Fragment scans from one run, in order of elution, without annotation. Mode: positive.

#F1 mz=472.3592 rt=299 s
144.079	56
236.134	999
237.137	124
255.087	21
311.247	29
381.234	83
454.348	156
455.351	55
472.359	752

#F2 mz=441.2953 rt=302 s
107.059	348
145.079	317
163.018	957
173.077	361
191.088	306
199.093	317
281.144	466
405.271	368
406.304	999
407.303	606
423.285	395
438.332	474
439.333	317
441.295	453

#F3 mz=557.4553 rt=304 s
95.058	98
105.043	88
109.075	81
119.060	108
133.077	87
147.095	76
161.111	124
175.128	137
187.130	82
277.203	71
317.239	91
521.433	118
539.446	125
557.454	999

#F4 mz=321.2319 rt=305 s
95.058	33
107.059	28
109.038	84
123.056	460
124.059	42
135.057	74
137.073	45
179.124	999
180.127	115
193.140	27
265.167	299
266.169	45
303.220	44
321.232	303

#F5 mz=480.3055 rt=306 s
107.058	255
109.073	161
135.094	175
144.080	999
145.081	170
161.111	177
184.054	383
222.118	359
236.134	276
339.281	718
371.215	175
411.209	341
425.299	152
436.374	246

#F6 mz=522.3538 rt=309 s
104.080	176
124.975	49
184.054	906
185.058	45
236.134	76
339.280	51
417.292	148
418.296	38
433.287	999
434.291	250
435.294	43
504.342	37
520.358	205
522.355	112

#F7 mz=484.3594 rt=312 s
84.052	48
130.062	84
176.108	76
187.018	323
188.021	49
222.118	185
236.134	90
317.235	921
318.238	276
325.204	999
326.208	234
481.289	229
482.294	124
484.360	153

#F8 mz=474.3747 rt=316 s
144.079	54
179.087	29
236.134	999
237.138	121
313.264	27
456.364	193
457.368	58
474.375	898

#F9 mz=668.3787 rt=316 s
125.071	117
171.081	165
184.054	58
189.093	103
227.112	117
236.135	63
245.123	68
249.134	58
313.264	96
390.243	92
483.364	999
484.368	316
485.370	54
650.465	69

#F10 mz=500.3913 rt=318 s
144.079	36
162.092	24
236.134	999
237.137	117
482.380	120
483.384	40
498.376	29
500.391	519

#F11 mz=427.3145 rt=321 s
145.078	536
173.076	789
183.098	492
185.114	532
191.088	526
199.130	499
209.116	494
227.127	686
239.164	584
267.160	581
363.296	506
381.308	999
409.304	526
425.300	789

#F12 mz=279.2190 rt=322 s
67.023	205
79.024	200
81.040	533
91.026	233
93.042	396
95.057	999
97.037	177
105.042	390
107.059	375
109.074	324
119.061	177
121.075	280
135.093	249
147.094	336

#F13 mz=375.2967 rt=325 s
157.080	348
195.098	274
208.107	127
209.115	325
211.131	168
221.116	159
223.132	278
234.126	162
235.133	492
236.137	173
249.149	756
250.156	660
251.164	389
375.297	999

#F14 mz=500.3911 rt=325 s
144.079	44
236.134	999
237.137	116
480.364	59
482.380	109
483.383	31
498.375	285
500.391	557

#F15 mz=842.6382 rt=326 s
184.054	999
512.356	237
650.465	234
652.479	439
706.528	245
772.575	280
774.591	567
775.594	251
789.576	248
790.586	216
822.611	305
824.628	423
839.609	269
842.638	233

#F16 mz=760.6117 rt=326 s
184.054	77
236.135	109
293.200	31
319.215	21
480.366	75
481.367	21
484.287	24
498.377	423
499.378	139
500.383	27
744.508	147
745.512	67
757.528	34
760.613	999

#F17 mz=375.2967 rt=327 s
157.080	408
195.098	313
197.115	181
209.116	407
211.130	239
221.115	215
223.132	387
234.126	246
235.133	655
236.138	327
249.149	797
250.157	813
251.164	484
375.297	999

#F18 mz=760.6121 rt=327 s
144.079	16
184.054	59
236.135	107
293.199	28
319.214	15
480.364	84
481.369	24
498.376	430
499.381	127
500.385	27
744.504	33
757.528	24
758.505	18
760.612	999

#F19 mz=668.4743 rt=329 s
144.079	36
184.054	95
236.135	172
388.226	109
390.240	34
406.238	395
407.242	93
480.367	48
498.377	160
499.380	48
650.467	85
651.468	34
666.458	37
668.475	999

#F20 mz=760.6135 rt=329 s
184.054	64
236.134	105
293.199	19
319.215	27
467.308	31
480.365	88
481.370	26
498.376	418
499.379	146
500.385	30
744.509	21
757.499	19
758.506	26
760.612	999

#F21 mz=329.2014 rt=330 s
145.043	35
157.043	48
171.060	208
172.065	28
187.093	999
188.096	122
199.094	116
209.116	36
213.111	234
214.114	40
226.120	25
227.127	121
269.177	73
329.201	23

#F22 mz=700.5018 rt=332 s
144.079	22
184.054	26
236.134	125
444.255	60
456.364	56
457.368	17
462.266	148
463.269	35
474.376	321
475.379	93
476.382	18
682.491	66
683.494	31
700.502	999

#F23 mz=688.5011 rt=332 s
144.079	18
184.055	29
236.134	93
432.254	35
450.265	125
451.270	34
456.364	47
460.360	17
474.375	290
475.379	87
652.480	28
670.490	17
686.486	104
688.501	999

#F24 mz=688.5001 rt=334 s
184.054	524
236.134	266
355.215	821
356.219	159
448.249	123
450.265	132
460.360	191
474.376	451
475.378	118
505.347	127
685.377	430
686.382	282
686.484	890
688.499	999

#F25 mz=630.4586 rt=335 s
144.079	28
236.134	170
237.137	19
374.210	83
375.213	18
392.221	209
393.225	43
456.364	57
457.368	17
474.375	338
475.379	101
612.448	80
613.451	30
630.458	999

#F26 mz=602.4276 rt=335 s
158.060	472
176.072	157
194.084	650
226.128	150
236.134	350
272.136	573
340.275	563
346.177	160
364.188	452
390.243	238
432.328	473
446.343	394
474.375	227
600.447	999

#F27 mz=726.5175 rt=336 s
229.128	61
236.135	94
277.204	45
351.244	42
423.269	46
444.254	48
462.265	131
482.381	37
489.353	50
500.392	250
501.395	80
529.386	54
708.509	52
726.518	999

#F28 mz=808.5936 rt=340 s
184.054	999
496.361	152
498.376	249
512.356	220
770.561	137
772.576	258
774.590	247
788.571	698
789.574	368
790.584	413
791.589	186
792.600	304
806.581	377
808.587	206

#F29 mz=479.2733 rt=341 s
109.075	42
229.069	47
236.135	57
325.203	263
326.207	49
353.201	231
354.202	56
371.211	696
372.214	157
373.219	29
463.275	30
476.245	120
477.259	122
479.273	999

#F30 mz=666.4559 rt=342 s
277.205	26
313.263	36
323.136	32
391.276	24
455.369	23
563.391	95
564.395	30
579.386	999
580.390	352
581.393	72
607.382	63
622.466	57
623.470	25
666.456	379

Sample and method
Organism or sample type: Cortinarius caperatus
Instrument: impact HD
Material: mushroom fruiting body tissue
Setting: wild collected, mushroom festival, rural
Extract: methanol
Title: Mount Pisgah Mushrooms 2019 Samples
Accession: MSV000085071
